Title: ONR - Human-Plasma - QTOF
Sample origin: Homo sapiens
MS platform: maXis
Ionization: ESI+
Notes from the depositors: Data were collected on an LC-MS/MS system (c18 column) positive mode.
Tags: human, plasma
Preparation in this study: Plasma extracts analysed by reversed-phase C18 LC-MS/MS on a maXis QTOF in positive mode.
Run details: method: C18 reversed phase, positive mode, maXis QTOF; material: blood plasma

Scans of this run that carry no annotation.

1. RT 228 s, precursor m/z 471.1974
(471.1975,100);
(469.2498,1);
(468.2583,1);
(437.2293,1);
(436.2270,1);
(435.2207,10);
(354.0918,1);
(353.0949,2);
(318.0642,1);
(312.0808,1);
(311.0807,2);
(305.1533,1);
(254.1018,1);
(244.0871,1);
(156.0764,4);
(156.0105,1);
(145.0488,1);
(108.0467,1)

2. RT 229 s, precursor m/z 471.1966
(471.1968,100);
(468.2574,4);
(435.2188,8);
(353.0912,7);
(318.0623,3);
(311.0824,7);
(270.0922,2);
(254.1003,4);
(218.0233,4);
(156.0775,13);
(156.0116,6);
(134.0584,2);
(108.0463,9);
(92.0503,3)

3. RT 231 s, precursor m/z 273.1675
(273.1682,100);
(271.1502,11);
(158.9293,5)

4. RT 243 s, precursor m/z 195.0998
(138.9508,6);
(138.0618,5);
(136.0472,7);
(135.0437,63);
(109.9576,6);
(107.0486,100);
(95.0483,5);
(91.0548,7);
(79.0560,7);
(77.0397,6);
(74.9312,17)

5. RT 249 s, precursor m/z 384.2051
(384.2045,100);
(381.6942,10)

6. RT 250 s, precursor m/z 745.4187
(745.4191,100)

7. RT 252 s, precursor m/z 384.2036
(367.2283,1);
(331.2156,1);
(229.0764,2);
(223.1389,3);
(206.1341,7);
(205.1314,100);
(203.1126,1);
(183.1485,11);
(179.1252,2);
(178.1214,25);
(176.1076,1);
(156.1380,5);
(72.0804,2)

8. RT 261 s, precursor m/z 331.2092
(331.2094,100);
(329.1938,6);
(301.1181,3);
(283.1086,5);
(256.1184,6);
(255.1129,55);
(253.0957,2);
(242.1054,3);
(241.0988,5);
(240.0892,10);
(239.0850,3);
(238.0892,2);
(227.1163,22);
(227.0846,3);
(226.0866,3);
(213.1019,4);
(212.0942,4);
(210.0896,3);
(199.1205,4);
(199.0910,2);
(196.0752,2);
(182.0973,3)

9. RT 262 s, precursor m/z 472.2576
(472.2558,100);
(470.2552,2);
(469.7461,5);
(469.2476,5);
(290.2086,2);
(177.1132,2);
(142.9406,3)

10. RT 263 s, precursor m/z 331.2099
(331.2096,94);
(329.1933,16);
(284.1095,7);
(283.1079,36);
(256.1150,9);
(255.1130,37);
(242.1002,18);
(241.0964,100);
(240.0905,25);
(229.0983,23);
(229.0408,6);
(227.1174,9);
(227.0826,6);
(226.0710,41);
(225.0638,6);
(213.1021,19);
(212.0958,9);
(210.0885,7);
(209.1149,6);
(198.0801,7);
(177.1021,7);
(176.8925,5)

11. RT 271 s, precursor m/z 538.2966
(538.2963,100);
(535.2982,5);
(363.2500,4);
(199.0892,3);
(144.0769,3)

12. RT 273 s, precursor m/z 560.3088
(560.3096,100);
(558.2855,4);
(557.3055,2);
(387.2139,5);
(347.2172,2);
(133.0897,2)

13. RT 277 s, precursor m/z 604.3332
(604.3350,100);
(601.3266,3);
(300.1441,4);
(299.1441,5);
(89.0622,5)

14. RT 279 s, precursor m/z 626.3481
(626.3462,10);
(624.0343,30);
(623.0325,100);
(622.0273,4);
(559.0159,3);
(543.0186,1);
(542.0087,3);
(541.0087,11);
(540.0074,3);
(479.9921,1);
(478.9904,2);
(477.9916,2);
(476.9980,3);
(476.0013,2);
(458.9849,1);
(456.9925,3);
(415.9734,2);
(414.9795,1);
(394.9749,2);
(393.9730,2);
(354.9548,1);
(331.9553,1)

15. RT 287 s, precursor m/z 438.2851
(438.2847,100);
(436.2678,6);
(420.2713,5);
(293.2274,6);
(292.2277,16);
(290.2115,6);
(275.2197,12);
(274.2187,84);
(272.2057,3)

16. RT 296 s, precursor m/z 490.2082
(488.2985,12);
(315.1802,13);
(315.1580,7);
(314.1764,34);
(231.0951,4);
(230.0879,6);
(229.0862,100);
(201.0898,8);
(197.0591,14);
(187.0744,7);
(169.0655,28);
(164.1098,5);
(141.0683,8);
(113.0813,6);
(112.0771,28)

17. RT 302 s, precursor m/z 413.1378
(271.2053,5);
(254.1929,6);
(253.1973,30);
(213.1648,14);
(203.1044,3);
(197.1302,6);
(171.1191,5);
(159.1152,7);
(157.1030,4);
(145.1005,11);
(144.9379,5);
(142.9390,100);
(133.1025,7);
(131.0854,7);
(119.0844,4);
(105.0707,5)

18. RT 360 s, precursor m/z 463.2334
(461.2494,19);
(297.1863,6);
(288.1998,6);
(287.1994,36);
(269.1901,8);
(245.1557,7);
(231.1408,15);
(217.1229,35);
(206.1263,8);
(205.1229,56);
(203.1053,8);
(192.1094,17);
(191.1067,100);
(189.0925,7);
(175.0745,7);
(165.0901,17);
(163.0773,7);
(159.0317,10);
(149.0593,9);
(141.0194,50);
(113.0248,12);
(85.0289,8)

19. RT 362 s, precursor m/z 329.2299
(329.2302,100);
(312.2868,4);
(280.2664,4);
(123.1160,3);
(121.0997,3);
(109.1009,3);
(105.0739,4);
(98.9849,15);
(93.0680,4)

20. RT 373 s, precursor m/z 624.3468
(622.0287,100);
(558.0165,4);
(541.0076,2);
(540.0062,12);
(477.9899,5);
(475.9948,2);
(455.9876,2);
(449.2535,3);
(415.9734,2);
(413.9763,2);
(393.9702,3);
(351.9608,1);
(331.9534,1);
(273.2213,4);
(256.2146,4);
(255.2110,20);
(147.1166,1)

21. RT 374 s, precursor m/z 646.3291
(646.3281,14);
(644.0130,1);
(512.3050,2);
(511.3036,4);
(472.3039,2);
(471.2999,6);
(470.2969,28);
(469.2931,100);
(452.2863,4);
(451.2833,13);
(199.0221,4);
(179.0679,1)

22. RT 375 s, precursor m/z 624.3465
(622.0289,100);
(558.0178,4);
(541.0101,1);
(540.0057,12);
(477.9903,5);
(475.9952,3);
(455.9880,3);
(449.2538,2);
(415.9727,2);
(413.9792,2);
(393.9719,3);
(331.9547,1);
(273.2214,3);
(256.2140,3);
(255.2111,15);
(147.1163,1)

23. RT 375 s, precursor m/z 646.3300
(646.3277,14);
(644.0052,4);
(512.3029,2);
(511.3001,2);
(471.2980,7);
(470.2939,29);
(469.2924,100);
(469.2249,2);
(452.2891,4);
(451.2843,16);
(217.0321,2);
(199.0211,5);
(179.0683,3)

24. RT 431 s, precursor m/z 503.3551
(503.3540,100);
(487.3357,2);
(468.2957,2);
(467.2995,14);
(443.1965,3)

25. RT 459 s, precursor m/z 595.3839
(595.3818,100);
(293.2114,5)

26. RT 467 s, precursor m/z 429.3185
(429.3195,100);
(373.2258,5);
(355.2190,3);
(353.1761,3);
(343.2253,3);
(312.2966,4);
(311.2953,17);
(147.1173,3);
(123.0411,5)

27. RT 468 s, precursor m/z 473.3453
(473.3455,100);
(335.1489,3);
(140.0365,13);
(80.9480,3)

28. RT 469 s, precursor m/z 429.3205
(429.3184,100);
(375.3215,4);
(339.2183,5);
(311.2948,18);
(261.1321,4);
(138.9871,4);
(129.0567,6)

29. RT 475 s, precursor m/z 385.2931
(385.2923,100);
(337.2068,8);
(324.3260,11);
(297.2805,12);
(181.0795,6);
(181.0480,13);
(153.0537,8);
(109.0670,11);
(95.0861,7)

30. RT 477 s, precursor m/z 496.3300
(496.3269,100);
(493.2646,6);
(493.2299,6);
(434.2638,5);
(381.2192,5);
(321.1316,8);
(123.0426,7)

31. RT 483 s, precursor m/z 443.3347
(443.3362,100);
(235.0961,4)

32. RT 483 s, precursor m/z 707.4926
(707.4924,100);
(357.2353,3);
(345.2443,3)

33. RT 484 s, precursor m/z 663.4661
(663.4650,100);
(345.2409,3);
(344.2250,2);
(343.2225,6)

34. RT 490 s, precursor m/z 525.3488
(525.3504,100);
(523.5894,4);
(522.5984,9);
(449.2907,7);
(313.2063,3)

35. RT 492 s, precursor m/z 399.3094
(399.3070,100);
(343.2202,13);
(311.2944,11);
(225.1104,2);
(217.1038,2);
(115.9616,2)

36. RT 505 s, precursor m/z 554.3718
(554.3723,100);
(552.6462,7);
(551.6345,43);
(550.6256,5);
(519.3019,4);
(371.2572,4);
(177.0909,3);
(171.1052,4);
(117.0892,3)

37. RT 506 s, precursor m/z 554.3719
(554.3724,100);
(552.6378,6);
(551.6342,19);
(311.3000,2);
(283.2617,2);
(237.1143,2);
(203.1118,1)

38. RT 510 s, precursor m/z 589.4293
(589.4297,100);
(587.5535,11)

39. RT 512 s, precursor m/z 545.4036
(545.4043,100);
(543.4000,5);
(343.2238,6)

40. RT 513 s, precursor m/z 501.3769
(501.3754,100);
(498.2882,4);
(343.2241,4);
(80.9488,3);
(71.0494,3)

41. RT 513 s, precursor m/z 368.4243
(368.4254,100);
(107.0886,4)

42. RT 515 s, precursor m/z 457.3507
(457.3503,100);
(345.2348,11);
(344.2257,8);
(343.2252,22);
(311.1431,6);
(211.0965,5);
(209.0824,7)

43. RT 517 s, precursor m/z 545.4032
(545.4036,100);
(511.3314,6);
(507.3084,5);
(427.2783,5);
(308.7574,6);
(298.3471,6)

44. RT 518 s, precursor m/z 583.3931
(583.3914,100);
(581.3638,8);
(558.0048,6);
(299.1381,5);
(297.1272,5)

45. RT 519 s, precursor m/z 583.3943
(583.3950,100);
(581.3701,3);
(311.3006,2);
(299.1417,4);
(251.1295,2);
(167.0711,2)

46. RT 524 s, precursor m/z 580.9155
(578.6572,100);
(323.1537,73);
(313.1706,72);
(137.0580,64);
(80.9482,65)

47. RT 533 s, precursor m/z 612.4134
(612.4162,100);
(610.5766,2);
(610.3433,3);
(609.3574,4);
(359.2171,2);
(311.2966,3);
(283.2608,4);
(209.0839,3);
(181.0799,2);
(117.0854,2);
(103.0129,2)

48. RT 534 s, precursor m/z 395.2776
(395.2780,100);
(313.1703,23);
(282.2798,13);
(209.0781,24);
(201.1519,19);
(199.0011,17);
(193.0814,13);
(189.0076,27);
(187.0061,14);
(186.9807,12);
(185.0095,21);
(184.9846,23);
(181.0538,11);
(174.9902,40);
(173.0128,32);
(170.9963,23);
(167.0376,15);
(158.9950,20);
(155.0362,15);
(145.0157,11);
(130.9996,24);
(116.9743,13)

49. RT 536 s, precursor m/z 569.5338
(569.5334,100);
(567.3861,3);
(553.5248,2);
(552.5354,5);
(551.5206,18);
(535.3380,2);
(489.3263,2);
(331.3041,3);
(318.2526,2);
(317.2509,13);
(314.2959,3);
(313.2923,3);
(295.2819,3);
(267.1212,2);
(209.0779,3);
(131.0893,3);
(123.0435,2);
(117.0740,5);
(117.0370,3);
(113.0784,5);
(77.0060,2);
(75.0269,3)

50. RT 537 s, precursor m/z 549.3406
(549.3406,100);
(547.3806,8);
(547.2952,2);
(546.3772,9);
(513.3520,6);
(490.3236,10);
(489.3186,23);
(438.2225,3);
(437.2138,18);
(378.1951,4);
(377.1945,22);
(325.0896,4);
(298.3477,2);
(265.0702,4);
(225.0774,9);
(211.0945,3);
(209.0788,3);
(207.0643,3);
(197.0768,3);
(140.0695,3);
(123.0421,6);
(117.0731,2)

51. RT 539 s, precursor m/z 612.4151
(612.4130,100);
(610.3440,7);
(609.3361,7);
(283.2617,9);
(256.8227,3);
(251.0899,5);
(223.0963,3);
(210.0801,5);
(209.0773,3)

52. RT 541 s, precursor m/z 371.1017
(369.4296,34);
(368.4263,100);
(299.0637,6);
(287.0077,4);
(285.0096,21);
(283.2650,8);
(268.9872,7);
(267.0024,14);
(209.0801,3);
(149.0445,3);
(138.9091,3);
(80.9480,3);
(73.0476,5)

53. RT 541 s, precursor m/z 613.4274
(613.4291,100);
(611.3992,5);
(611.3184,6);
(610.5739,5);
(610.3408,4);
(283.2637,27);
(269.1092,5);
(256.8241,5);
(255.2360,6);
(251.0927,15);
(123.0453,6)

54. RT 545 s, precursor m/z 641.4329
(641.4357,100);
(639.4133,3);
(638.6102,3);
(447.2915,2);
(391.3048,2);
(312.2973,2);
(311.2928,8);
(284.2683,5);
(283.2663,9);
(179.0693,2);
(153.0054,2);
(97.1041,2)

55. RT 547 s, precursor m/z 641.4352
(641.4354,100);
(639.6104,1);
(505.3277,1);
(447.2885,1);
(312.2979,1);
(311.2970,4);
(283.2658,5);
(233.1749,1);
(123.0425,1)

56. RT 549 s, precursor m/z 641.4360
(641.4340,100);
(638.6069,2);
(621.4140,1);
(505.3350,1);
(447.2904,1);
(371.2393,1);
(311.2926,2);
(283.2625,3);
(175.1356,1)

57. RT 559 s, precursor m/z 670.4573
(670.4570,100);
(668.6089,2);
(631.1586,2);
(312.2953,3);
(311.2923,3);
(283.2618,2);
(277.1505,2);
(237.1099,2)

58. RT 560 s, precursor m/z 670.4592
(670.4567,100);
(667.6446,1);
(631.1750,1);
(447.2932,1);
(312.3031,3);
(311.2917,2);
(181.0841,1)

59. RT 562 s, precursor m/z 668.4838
(666.6460,31);
(665.4235,23);
(447.2952,15);
(312.3000,49);
(311.2941,100);
(283.2675,30);
(251.1298,13);
(223.0946,22);
(179.1060,16)

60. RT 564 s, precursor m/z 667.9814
(665.4020,13);
(389.2598,13);
(312.3026,20);
(311.2972,100);
(197.0838,13);
(196.8605,13);
(181.0842,18);
(167.0724,14);
(117.0919,14)

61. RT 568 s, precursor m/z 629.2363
(629.2349,5);
(626.0345,2);
(387.2563,2);
(344.1048,8);
(343.1053,40);
(333.1166,3);
(332.1083,16);
(331.1037,100);
(299.1136,3);
(181.0855,2);
(171.1021,3);
(140.0779,2)

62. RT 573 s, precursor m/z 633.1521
(633.1519,100);
(631.4801,4);
(361.0297,3);
(359.0622,2);
(359.0263,3);
(358.0720,3);
(357.0692,9);
(356.0722,7);
(355.0706,4);
(329.2465,3);
(301.0574,2);
(299.0602,2);
(287.0096,4);
(286.0131,2);
(283.2627,3);
(237.1114,2);
(225.0620,4);
(223.0902,2);
(223.0631,5);
(181.0826,3);
(140.0685,2);
(123.0433,4)

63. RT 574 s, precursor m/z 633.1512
(633.1505,100);
(373.1023,2);
(371.1049,2);
(361.0316,3);
(359.0299,2);
(358.0675,5);
(357.0673,13);
(356.0712,6);
(355.0710,5);
(332.1121,3);
(331.1017,3);
(301.0617,4);
(300.0630,2);
(299.0634,4);
(287.0100,3);
(285.0101,2);
(281.0495,2);
(225.0658,4);
(224.0649,3);
(223.0646,5);
(207.0313,2);
(123.0406,2)
